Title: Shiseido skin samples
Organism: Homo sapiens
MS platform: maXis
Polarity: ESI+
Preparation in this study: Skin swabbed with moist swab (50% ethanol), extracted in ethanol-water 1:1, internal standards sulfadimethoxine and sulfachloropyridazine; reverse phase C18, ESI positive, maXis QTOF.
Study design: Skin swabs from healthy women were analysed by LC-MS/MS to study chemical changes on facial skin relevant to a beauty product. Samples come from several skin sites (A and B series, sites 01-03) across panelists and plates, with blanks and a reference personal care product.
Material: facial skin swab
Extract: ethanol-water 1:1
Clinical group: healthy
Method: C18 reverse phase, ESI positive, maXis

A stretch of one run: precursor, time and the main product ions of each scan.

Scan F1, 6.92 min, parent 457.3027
               m/z relative abundance
          194.9090                 64
          269.1595                 58
          298.8462                 76
          322.1394                 65
          338.8646                 52
          366.8734                 81
          422.1958                 96
          430.8365                100
          439.2157                 94
          440.2052                 65

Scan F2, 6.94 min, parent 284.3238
               m/z relative abundance
          127.1393                 36
          134.1062                 19
          149.1386                 33
          224.2619                 14
          243.0899                 80
          256.9455                 50
          259.1112                 59
          260.9102                100
          275.0458                 80

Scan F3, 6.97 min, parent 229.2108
               m/z relative abundance
           85.1042                 10
           89.0597                 10
           98.9868                 11
          101.0572                 16
          103.0918                  3
          107.0670                 12
          139.1438                  9
          159.1333                 10
          205.1769                 10
          229.2129                100

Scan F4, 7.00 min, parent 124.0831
               m/z relative abundance
          107.0615                100

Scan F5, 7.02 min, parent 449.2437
               m/z relative abundance
          139.1143                 19
          153.0854                 15
          224.0804                 19
          294.0757                 21
          353.3493                 17
          360.8499                 13
          369.2935                100
          370.3141                 21
          371.2914                 13
          400.8931                 14

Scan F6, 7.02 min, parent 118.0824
               m/z relative abundance
          108.5171                100

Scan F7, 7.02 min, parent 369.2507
               m/z relative abundance
          117.0871                 70
          182.0297                 42
          202.0129                 55
          269.9000                100
          310.2760                 46
          336.1701                 65
          351.0223                 85
          353.2505                 70
          367.2680                 51
          367.2934                 39

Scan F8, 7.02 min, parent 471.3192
               m/z relative abundance
          149.1313                 85
          155.1467                 82
          195.0634                 54
          237.1196                 68
          316.9658                 64
          353.1922                 63
          368.1588                100
          411.2596                 69
          450.8292                 50
          469.2105                 65

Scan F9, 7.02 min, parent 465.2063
               m/z relative abundance
          160.0244                 67
          232.1117                 68
          271.1957                100
          289.2221                 72
          297.2221                 67
          359.2431                 76
          369.2945                 96
          403.2798                 96
          415.2081                 67
          449.2728                 81

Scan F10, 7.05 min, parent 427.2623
               m/z relative abundance
           89.0572                 17
           93.0778                 16
          151.0951                100
          151.1311                 17
          235.0036                 15
          336.3229                 15
          347.2662                 16
          347.3131                 91
          348.3158                 35
          397.9016                 19

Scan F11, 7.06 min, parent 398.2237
               m/z relative abundance
          149.0230                100
          240.1013                 42
          241.1049                 15
          252.0711                 14
          257.2239                  8
          266.0829                 16
          268.0941                 28
          297.1330                  9
          325.8467                  8
          342.3569                 10

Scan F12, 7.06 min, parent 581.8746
               m/z relative abundance
          117.0893                  9
          147.1002                 14
          233.0721                 10
          239.2405                  8
          255.2317                100
          283.2623                 17
          339.3972                  9
          377.2126                 12
          529.9811                 10
          581.8771                 20

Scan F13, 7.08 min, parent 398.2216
               m/z relative abundance
          149.0223                100
          150.0284                 11
          225.0596                  7
          233.1155                 11
          240.1117                 10
          252.0998                  5
          254.0628                  5
          264.8466                  6
          296.1214                  8
          361.3098                  6

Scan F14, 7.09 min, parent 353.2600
               m/z relative abundance
           96.9973                 53
          100.0702                 46
          194.0842                 47
          276.0761                 41
          291.7264                 48
          308.8947                 62
          322.3909                 52
          329.2142                 40
          331.3016                100
          337.6747                 69

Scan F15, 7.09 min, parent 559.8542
               m/z relative abundance
          107.0717                 11
          173.1415                  9
          177.1099                 12
          255.0680                  8
          255.2342                100
          256.2313                 16
          277.0902                 10
          337.2303                  8
          368.1974                  8
          557.3857                  8

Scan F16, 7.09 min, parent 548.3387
               m/z relative abundance
          191.1298                 22
          243.1465                 21
          255.2319                100
          256.2376                 18
          273.8541                 19
          432.0345                 19
          503.7675                 20
          527.4797                 22
          537.0286                 19
          545.3240                 19

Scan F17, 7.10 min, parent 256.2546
               m/z relative abundance
          117.9605                 64
          125.1280                 89
          153.1238                 68
          177.1594                 64
          188.0013                 73
          194.1334                 88
          200.1746                100
          229.1034                 73
          239.2337                 74
          254.1883                 92

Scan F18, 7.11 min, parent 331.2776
               m/z relative abundance
           79.0155                100
          135.0799                 89
          200.9252                 58
          213.2559                 82
          239.2349                 80
          257.2422                 91
          312.9483                 63
          313.2775                 79
          314.2661                 64
          322.1760                 73

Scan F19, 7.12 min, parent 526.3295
               m/z relative abundance
          103.0717                 29
          133.0869                 78
          205.1100                 24
          255.2353                100
          257.1167                 29
          389.2418                 29
          438.2338                 27
          444.2672                 27
          447.2503                 37
          447.2866                 29

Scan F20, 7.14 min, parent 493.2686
               m/z relative abundance
          103.0729                  8
          123.1176                  7
          147.1019                 12
          196.1364                  8
          255.2309                100
          256.2357                 19
          257.2368                  8
          314.1773                  7
          413.3242                 61
          414.3211                 11

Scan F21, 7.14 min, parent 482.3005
               m/z relative abundance
           89.0572                 30
          103.0730                 53
          133.0946                 35
          194.0118                 25
          255.2320                100
          256.2334                 38
          435.7569                 22
          462.3048                 22
          479.2920                 30
          480.3329                 22

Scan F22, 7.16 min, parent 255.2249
               m/z relative abundance
           85.0993                 23
          110.1032                 17
          123.1157                 22
          153.1273                 35
          163.1477                 19
          171.1304                 23
          185.1282                 22
          205.9181                 17
          219.2127                 95
          237.2208                100

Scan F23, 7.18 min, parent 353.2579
               m/z relative abundance
          171.0017                 33
          171.0331                 33
          223.1254                 30
          235.0441                 39
          311.1827                100
          328.1035                 33
          329.2063                 33
          331.2927                 41
          349.2360                 30
          351.2145                 47

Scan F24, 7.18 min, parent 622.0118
               m/z relative abundance
          133.0871                 35
          185.9490                 34
          287.9462                 57
          295.1927                 47
          413.9767                 38
          455.9811                 53
          475.9971                 48
          558.0251                 40
          619.3875                100
          619.8954                 36

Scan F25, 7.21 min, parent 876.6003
               m/z relative abundance
          255.2321                100
          256.2346                 14
          257.2419                  5
          323.3016                  5
          543.8787                  3
          559.2964                  4
          613.6986                  5
          630.9149                  5
          811.8754                  4
          859.6061                  7

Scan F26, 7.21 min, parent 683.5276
               m/z relative abundance
          133.0853                 10
          195.0753                 12
          283.2696                 10
          311.2923                  9
          353.2650                100
          354.2717                 23
          398.8474                  8
          435.8534                  9
          616.7897                  8
          681.9966                  9

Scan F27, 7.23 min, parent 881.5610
               m/z relative abundance
          253.1525                100
          255.2253                 79
          603.7779                 67
          698.9948                 69
          747.1009                 66
          779.4814                 63
          803.3062                 91
          807.5807                 64
          878.6310                 81
          879.5593                 97

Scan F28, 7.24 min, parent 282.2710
               m/z relative abundance
          114.0910                 31
          142.1129                 42
          149.1308                 38
          178.1627                 33
          199.1664                 54
          225.2135                 35
          247.2469                100
          265.2527                 71
          266.0210                 28
          271.0975                 52

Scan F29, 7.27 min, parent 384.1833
               m/z relative abundance
          107.0717                 53
          136.0089                 59
          143.0144                 75
          217.0717                 36
          239.2358                 50
          272.0688                100
          274.0723                 54
          299.8609                 44
          335.1281                 56
          366.9647                 23

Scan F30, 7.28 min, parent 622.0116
               m/z relative abundance
          189.1223                 30
          267.9424                 60
          293.0040                 35
          331.9889                 36
          393.9690                 64
          475.9936                 42
          540.0103                 55
          545.4030                100
          619.3857                 35
          620.3845                 54
